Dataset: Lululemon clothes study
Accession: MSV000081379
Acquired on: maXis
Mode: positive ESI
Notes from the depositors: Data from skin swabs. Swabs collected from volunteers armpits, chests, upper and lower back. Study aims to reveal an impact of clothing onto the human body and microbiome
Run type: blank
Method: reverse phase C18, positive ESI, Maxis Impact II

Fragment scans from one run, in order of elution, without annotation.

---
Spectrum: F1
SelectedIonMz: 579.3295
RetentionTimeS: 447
mz: [579.3254,577.4113,576.3416,552.2776,525.2659,523.2529,519.3765,505.2529,469.3270,450.1924,449.1945,433.3013,393.1291,359.2340,337.0900,337.0645,336.9950,324.1382,319.0530,281.0000,265.0035,263.9971,262.9941,258.0473,244.9866,237.0494,235.0002,216.9906,207.0116,205.0516,199.0025,191.0217,189.1136,180.9887,162.9093,91.0557]
intensity: [43,25,13,14,13,21,13,17,16,24,44,14,24,13,17,30,14,17,13,15,23,20,100,15,30,17,50,35,30,19,13,13,16,43,15,13]

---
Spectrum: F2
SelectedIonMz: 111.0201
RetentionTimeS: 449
mz: [109.0227,103.9400,96.0067,88.0057]
intensity: [100,74,80,94]

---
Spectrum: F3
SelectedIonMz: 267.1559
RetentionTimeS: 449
mz: [267.1598,251.9158,249.1514,177.0484,174.0142,111.9079]
intensity: [100,19,13,21,19,6]

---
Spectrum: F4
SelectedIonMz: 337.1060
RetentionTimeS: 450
mz: [337.1030,335.2533,335.1950,335.0164,318.9779,317.2162,293.2179,278.8508,230.8629,167.1071,126.1345,98.1041,94.0674]
intensity: [100,8,12,10,14,7,10,14,13,6,16,18,11]

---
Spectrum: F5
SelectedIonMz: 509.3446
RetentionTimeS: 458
mz: [509.3499,507.3475,507.3323,506.2678,493.3845,492.3310,491.4167,490.1461,488.3049,465.3157,459.2654,449.3542,444.3656,410.2858,383.1700,327.0208,313.2699,306.9549,299.2718,293.0413,284.8158,284.1809,283.1780,283.1244,267.1513,256.8751,253.1099,237.1235,215.1078,208.9948,197.0863,191.1845,189.0291,157.1059,141.1153,127.1119]
intensity: [100,8,10,8,12,9,10,11,8,11,9,8,15,10,12,16,12,8,8,9,10,16,9,8,9,8,7,9,15,8,12,11,13,12,15,14]

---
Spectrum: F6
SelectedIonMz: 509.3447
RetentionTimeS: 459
mz: [509.3456,507.3610,507.3284,495.4283,494.4094,493.4178,484.7462,478.3745,463.3368,450.2617,445.3353,427.3363,359.2532,318.0719,314.2159,308.1559,298.0084,292.0906,283.2346,281.2239,259.1652,253.1508,252.1347,214.1126,197.0050,193.0973,181.1264,177.1072,133.0899,127.0758,124.0876,109.1030,109.0614,107.0678,99.1207,83.0533]
intensity: [100,15,18,10,9,9,12,9,12,9,10,9,9,9,10,9,11,12,9,12,10,11,12,13,9,9,12,14,9,9,11,13,11,12,15,9]

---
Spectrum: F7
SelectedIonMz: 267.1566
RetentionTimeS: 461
mz: [267.1532,221.0832,182.0896,127.0689]
intensity: [100,18,20,21]

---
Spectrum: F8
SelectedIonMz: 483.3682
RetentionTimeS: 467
mz: [483.3680,481.3480,481.1514,480.3305,467.4121,467.3600,449.3604,447.3406,441.2832,392.0721,327.2929,319.0553,281.1394,267.1663,243.1493,239.2369,227.1255,226.1272,221.1567,218.1639,209.1233,193.1326,190.1140,189.1097,184.1697,183.1010,181.1264,153.0923,143.0874,125.1068,123.1130,121.0885,110.0699,97.1015,95.0762,82.9405]
intensity: [100,13,6,6,12,17,6,7,10,6,11,9,9,5,5,12,12,8,11,9,12,12,11,14,14,8,9,10,9,22,12,9,9,12,11,11]

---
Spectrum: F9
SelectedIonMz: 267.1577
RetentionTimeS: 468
mz: [267.1559,155.1096]
intensity: [100,17]

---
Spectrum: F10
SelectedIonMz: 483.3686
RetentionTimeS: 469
mz: [483.3669,481.5742,481.3577,481.3207,481.1766,480.5469,479.3261,468.8416,467.3465,467.2389,465.3553,463.3433,447.3733,433.7138,421.3445,377.7524,343.0930,327.0652,298.2026,261.1005,227.1430,227.1130,201.1567,201.1059,189.1160,144.1084,135.1093,125.1406,125.0976,111.1189,109.1003,107.0858,97.1062,96.0904,95.0857,81.0648]
intensity: [100,6,9,5,5,7,8,8,8,5,9,6,6,4,6,4,8,6,9,8,6,10,13,10,17,11,7,5,24,7,12,13,8,6,9,8]

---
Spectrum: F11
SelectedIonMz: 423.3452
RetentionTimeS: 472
mz: [423.3452,421.2568,421.1219,406.7992,370.3134,354.2878,329.1484,320.1386,303.0625,217.1568,216.1689,215.0402,189.1657,180.1975,158.9733,149.1320]
intensity: [100,16,10,17,26,14,16,17,17,28,4,12,20,11,14,14]

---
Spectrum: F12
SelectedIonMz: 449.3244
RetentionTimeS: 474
mz: [449.3239,447.3726,429.4022,429.2578,413.3656,395.3303,371.3344,356.3495,307.1924,250.9697,227.1298,193.0838,190.1562,157.1010,149.0253,121.1023]
intensity: [100,14,25,14,10,10,12,16,15,13,23,16,12,18,12,24]

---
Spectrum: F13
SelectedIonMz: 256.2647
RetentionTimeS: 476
mz: [251.9132,237.1473,233.8833,230.8869,228.9212,215.0165,163.1125,149.1390,135.1167,133.9779]
intensity: [70,67,79,100,18,76,67,82,67,73]

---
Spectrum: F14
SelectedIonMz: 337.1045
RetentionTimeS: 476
mz: [337.1047,335.1776,320.2843,319.2622,290.1702,233.1195,187.1276,175.0246,173.1302,157.1004,154.0032,117.9601,111.1152,77.0408]
intensity: [100,16,11,13,19,14,11,16,17,16,10,19,19,19]

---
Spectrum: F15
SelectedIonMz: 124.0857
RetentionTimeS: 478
mz: [124.3983,124.3605,124.0866,123.1398,123.0890]
intensity: [6,5,100,6,16]

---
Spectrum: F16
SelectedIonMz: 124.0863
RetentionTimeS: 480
mz: [124.0866,124.0423,123.0892]
intensity: [100,21,19]

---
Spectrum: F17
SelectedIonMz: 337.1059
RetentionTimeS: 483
mz: [337.1067,335.1903,326.9117,319.1947,229.2468,216.0106]
intensity: [100,7,4,6,8,5]

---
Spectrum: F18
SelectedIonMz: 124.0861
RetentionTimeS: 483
mz: [124.0855,115.1288]
intensity: [100,4]

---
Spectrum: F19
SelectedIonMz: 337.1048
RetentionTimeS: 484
mz: [337.1053,335.1763,329.3140,324.0659,321.1365,320.1879,300.8230,223.1100,200.8497]
intensity: [100,19,8,12,12,11,12,11,16]

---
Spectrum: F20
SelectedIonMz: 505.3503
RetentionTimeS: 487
mz: [505.3499,503.3520,503.1650,497.3878,491.3924,490.3996,490.3599,486.3727,485.2227,463.3438,463.3138,458.9817,417.1049,365.1873,364.8297,303.1483,299.0741,279.1962,277.0507,275.2735,251.1419,249.1481,239.1230,232.0986,185.1250,183.1011,175.1087,93.0886]
intensity: [100,11,7,10,14,7,8,12,9,9,8,8,11,15,11,17,12,14,13,6,12,12,10,8,10,8,3,16]

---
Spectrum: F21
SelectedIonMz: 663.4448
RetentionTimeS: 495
mz: [661.4733,643.4703,629.3900,626.4646,625.4841,490.3199,477.3524,475.3459,473.1774,447.3488,409.1942,407.2075,388.2132,387.2378,381.1475,369.2270,353.1966,320.2765,290.1831,268.1077,263.2581,261.1588,245.1362,243.1740,239.2407,231.1982,228.1320,227.1250,219.1385,209.0775,191.1725,189.1137,173.1534,152.0542,143.1092,115.9613]
intensity: [47,47,42,57,60,55,100,45,55,52,48,70,50,50,43,58,38,40,58,45,40,45,50,50,55,40,42,53,57,88,43,45,43,55,47,57]

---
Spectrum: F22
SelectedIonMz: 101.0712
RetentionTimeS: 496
mz: [101.0724]
intensity: [100]

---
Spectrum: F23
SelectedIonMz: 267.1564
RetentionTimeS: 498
mz: [267.1588,265.1333,251.2026,251.1584,249.2149,249.1469,192.0360,183.0585]
intensity: [100,7,12,13,19,21,5,17]

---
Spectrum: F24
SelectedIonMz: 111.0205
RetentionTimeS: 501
mz: [109.0177,106.0092,98.9621,98.0095,97.0086,88.0088]
intensity: [93,50,71,76,93,100]

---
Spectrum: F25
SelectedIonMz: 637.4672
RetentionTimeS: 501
mz: [637.4711,635.4550,634.7142,622.5163,621.4236,620.4213,619.4048,600.4553,599.4194,576.3895,563.3589,518.6915,483.3964,478.3481,477.3567,450.1642,385.1951,381.2245,366.1823,355.2555,350.2472,338.1147,337.1047,335.1878,323.1494,309.2139,307.1637,287.2031,249.1425,242.1325,239.2068,211.0984,209.1585,187.1387,165.1231,117.0902]
intensity: [100,39,23,17,17,25,15,16,17,23,26,17,23,17,49,23,17,18,30,24,15,16,21,21,17,22,17,16,26,28,18,27,25,31,19,23]

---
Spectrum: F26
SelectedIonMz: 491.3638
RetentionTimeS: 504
mz: [491.3683,489.3625,489.3214,488.2851,475.2725,474.3352,473.3160,457.2129,443.7467,419.3246,417.2514,401.3219,367.1805,361.1866,358.3165,353.2493,331.2210,325.2355,300.7261,285.1507,284.8145,265.1358,253.1405,249.1608,249.0507,237.8897,235.1315,233.1151,215.0542]
intensity: [100,71,76,37,54,59,46,51,61,37,27,61,39,41,54,49,61,41,29,61,44,78,39,46,37,61,71,44,59]

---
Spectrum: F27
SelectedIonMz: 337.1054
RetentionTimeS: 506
mz: [337.1038,335.3077,335.2129,335.1792,333.3633,321.3187,319.1869,313.2100,304.3114,303.0343,296.3085]
intensity: [100,14,10,13,11,11,21,12,14,14,17]

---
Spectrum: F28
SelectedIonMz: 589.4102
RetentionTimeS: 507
mz: [589.4058,587.5434,587.4214,587.3748,580.9206,579.4672,574.4111,555.2903,554.3006,553.4288,552.3565,524.1066,486.1757,485.3418,367.7077,365.1384,347.2233,338.1032,333.1742,331.1888,315.1585,291.1548,251.1201,249.1013,195.1168,194.1582,192.0081,177.0963,163.1074,159.1137,135.0797,117.0944,110.0785,95.0861]
intensity: [100,26,14,14,11,8,8,15,10,11,15,13,7,10,10,12,12,10,8,12,13,12,12,9,10,11,9,12,14,8,14,18,9,18]

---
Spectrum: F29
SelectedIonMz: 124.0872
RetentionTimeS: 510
mz: [124.1363,124.1141,124.0873,124.0631,124.0365,123.0871]
intensity: [7,6,100,8,14,12]

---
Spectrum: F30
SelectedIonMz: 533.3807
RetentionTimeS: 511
mz: [533.3801,531.3841,531.3417,531.3061,530.9481,337.1145,303.7551,284.3170,279.2258,264.1571,262.1155,220.1094,212.0130,201.0441,195.0301,189.1211,168.0966,167.1374,161.0964,158.8672,155.9763,142.1597]
intensity: [100,17,17,13,15,17,5,25,35,22,17,24,5,8,17,29,17,19,15,18,5,17]

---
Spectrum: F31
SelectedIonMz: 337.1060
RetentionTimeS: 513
mz: [337.1036,335.2086,321.3145,321.2467,319.1584,311.1440,294.1659,223.0918,208.9563,197.1943,184.1750,177.0747,171.8901,151.0932,145.0138]
intensity: [100,17,16,17,20,20,14,15,5,17,17,22,5,23,16]

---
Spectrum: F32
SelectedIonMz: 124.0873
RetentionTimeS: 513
mz: [124.1034,124.0865,123.0909]
intensity: [28,100,12]

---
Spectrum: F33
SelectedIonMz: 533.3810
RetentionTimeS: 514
mz: [533.3812,531.5496,531.3758,530.4575,530.3061,516.2979,512.3866,495.3865,408.2411,394.8609,391.2011,369.2476,366.8636,349.2480,342.7802,337.8207,307.1139,298.8983,278.2584,271.1522,251.1197,234.0930,233.1646,224.0864,200.1022,193.1021,179.0012,130.0491,107.0798]
intensity: [100,5,19,7,6,8,5,8,11,6,9,12,13,7,12,5,8,18,15,16,7,14,10,14,10,21,11,13,12]

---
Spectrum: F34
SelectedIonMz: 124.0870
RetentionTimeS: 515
mz: [124.1140,124.0870,124.0395,123.0943,122.8746]
intensity: [13,100,10,13,11]

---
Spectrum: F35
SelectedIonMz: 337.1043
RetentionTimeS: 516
mz: [337.1004,335.2228,335.1796,318.1703,300.8055,289.1495,260.1783,236.8863,105.9638,97.0986]
intensity: [100,18,13,11,15,13,13,21,19,15]

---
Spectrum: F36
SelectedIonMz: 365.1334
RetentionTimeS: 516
mz: [365.1340,363.2186,363.1824,363.1579,351.1562,349.2109,347.2821,281.1395,249.2173,243.0996,177.1278,165.0868]
intensity: [100,20,15,21,18,19,20,14,22,14,17,16]

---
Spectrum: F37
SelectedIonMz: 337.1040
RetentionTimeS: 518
mz: [337.1044,335.1835,319.1766,308.1935,267.1502,180.9169,165.0741,163.1429,162.9039,156.9905,151.1374,87.0473]
intensity: [100,15,14,15,11,21,15,4,11,11,18,16]

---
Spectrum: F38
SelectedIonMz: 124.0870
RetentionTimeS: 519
mz: [124.1474,124.0873,124.0653,124.0498,123.0931]
intensity: [4,100,12,10,20]

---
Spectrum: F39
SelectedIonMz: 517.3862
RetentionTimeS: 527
mz: [517.3869,515.3938,515.3576,515.3215,515.2853,514.9373,502.4285,470.0512,433.1347,410.2438,408.7567,391.9581,374.2126,326.1197,308.7462,307.8650,307.1456,267.1535,262.1223,257.1007,251.1168,239.7888,237.1164,234.1085,233.1126,190.9044,187.9265,176.1037,168.9241,87.0454]
intensity: [100,9,7,7,9,7,9,10,9,12,10,6,6,4,9,14,7,6,11,7,7,2,8,9,39,10,9,11,12,8]

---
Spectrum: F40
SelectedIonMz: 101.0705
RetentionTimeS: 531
mz: [101.0989,101.0711,100.1102]
intensity: [19,100,13]
